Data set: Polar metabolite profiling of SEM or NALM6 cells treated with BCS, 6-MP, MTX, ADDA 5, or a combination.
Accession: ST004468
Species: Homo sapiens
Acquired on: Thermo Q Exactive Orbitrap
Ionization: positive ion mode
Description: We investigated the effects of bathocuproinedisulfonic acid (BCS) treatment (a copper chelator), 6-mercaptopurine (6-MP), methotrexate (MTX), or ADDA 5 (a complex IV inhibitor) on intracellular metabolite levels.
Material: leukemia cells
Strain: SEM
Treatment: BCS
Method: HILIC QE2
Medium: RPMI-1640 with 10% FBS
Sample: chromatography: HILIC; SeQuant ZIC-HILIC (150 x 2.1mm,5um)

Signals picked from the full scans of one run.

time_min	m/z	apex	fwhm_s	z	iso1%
0.07	124.087	9.3e5	9	-	-
0.07	98.071	3.7e5	6	-	-
0.07	85.076	3.6e5	8	-	-
0.07	101.071	3.2e5	6	-	-
0.07	136.039	2.8e5	6	-	-
0.07	140.082	1.6e5	6	-	-
0.07	137.082	1.2e5	8	-	-
0.07	122.071	9.8e4	9	-	-
0.07	110.071	9.4e4	6	-	-
0.09	154.990	1.7e5	9	-	-
0.90	237.196	3.1e5	82	1	16
0.95	85.076	1.1e5	9	-	-
1.26	214.984	8.6e4	67	-	-
1.41	182.190	1.7e5	51	-	-
1.47	207.018	1.8e5	73	-	-
1.47	85.076	1.4e5	8	-	-
1.49	193.002	1.2e5	68	-	-
1.72	577.518	6.5e5	9	1	48
1.72	909.545	3.6e5	10	1	58
1.72	816.575	2.8e5	10	-	-
1.72	884.543	2.7e5	7	-	-
1.72	932.621	1.5e5	10	-	-
1.72	144.982	1.4e5	104	-	-
1.75	836.543	1.1e6	10	1	51
1.75	788.543	1.0e6	10	1	54
1.75	762.528	7.9e5	12	1	51
1.75	814.559	7.2e5	10	1	43
1.75	625.518	6.4e5	9	1	57
1.75	605.550	5.3e5	12	1	42
1.75	885.547	4.6e5	13	1	69
1.75	603.535	3.5e5	18	1	43
1.75	339.289	3.2e5	20	-	-
1.75	100.509	3.1e5	9	-	-
1.75	876.558	2.9e5	13	1	54
1.75	87.839	2.7e5	9	-	-
1.75	87.510	2.6e5	12	-	-
1.75	89.952	2.2e5	12	-	-
1.75	599.503	2.1e5	10	-	-
1.75	930.605	1.8e5	7	-	-
1.75	810.525	1.7e5	9	-	-
1.75	863.561	1.7e5	7	-	-
1.75	864.570	1.7e5	7	1	78
1.75	862.557	1.6e5	7	-	-
1.75	87.951	1.3e5	7	-	-
1.75	361.273	1.1e5	6	-	-
1.77	918.371	7.1e5	10	1	53
1.77	901.344	5.0e5	9	1	55
1.77	776.552	4.9e5	10	1	50
1.77	90.177	4.2e5	9	-	-
1.77	869.372	3.0e5	9	-	-
1.77	638.571	2.2e5	13	-	-
1.80	538.520	8.6e5	13	1	43
1.80	658.291	7.3e5	9	1	32
1.80	680.479	6.6e5	12	1	51
1.80	676.301	6.6e5	10	1	42
1.80	798.596	6.3e5	16	-	-
1.80	654.331	5.5e5	12	-	-
1.80	882.600	5.0e5	16	1	62
1.80	87.063	5.0e5	6	-	-
1.80	520.509	4.9e5	17	1	41
1.80	880.586	4.6e5	13	1	52
1.80	691.312	4.5e5	7	-	-
1.80	81.505	4.0e5	9	-	-
1.80	878.567	3.3e5	13	1	76
1.80	662.571	3.2e5	12	-	-
1.80	369.351	3.1e5	16	-	-
1.80	672.271	2.9e5	10	-	-
1.80	634.539	2.8e5	10	-	-
1.80	810.678	2.4e5	15	-	-
1.80	702.539	2.4e5	15	-	-
1.80	648.628	2.3e5	34	-	-
1.80	612.555	2.3e5	10	-	-
1.80	684.555	2.3e5	9	-	-
1.80	686.569	1.7e5	7	-	-
1.82	820.620	1.0e6	17	1	40
1.82	700.571	8.5e5	17	-	-
1.82	822.635	8.1e5	13	1	52
1.82	800.614	7.0e5	17	1	58
1.82	90.177	6.3e5	13	-	-
1.82	782.597	5.2e5	16	-	-
1.82	824.649	5.2e5	13	1	49
1.82	742.537	5.1e5	15	-	-
1.82	637.304	4.3e5	7	-	-
1.82	748.524	4.2e5	15	-	-
1.82	864.641	4.2e5	20	-	-
1.82	87.734	4.0e5	7	-	-
1.82	749.529	3.7e5	15	-	-
1.82	884.613	3.6e5	15	1	61
1.82	660.556	3.1e5	10	-	-
1.82	81.617	2.8e5	10	-	-
1.82	828.552	2.5e5	15	-	-
1.82	826.629	2.3e5	6	-	-
1.82	842.659	2.3e5	9	-	-
1.82	646.255	2.1e5	7	-	-
1.82	502.244	2.1e5	19	-	-
1.82	313.273	2.0e5	13	-	-
1.82	83.617	2.0e5	9	-	-
1.82	90.290	1.9e5	10	-	-
1.82	526.863	1.8e5	6	-	-
1.82	852.554	1.6e5	12	-	-
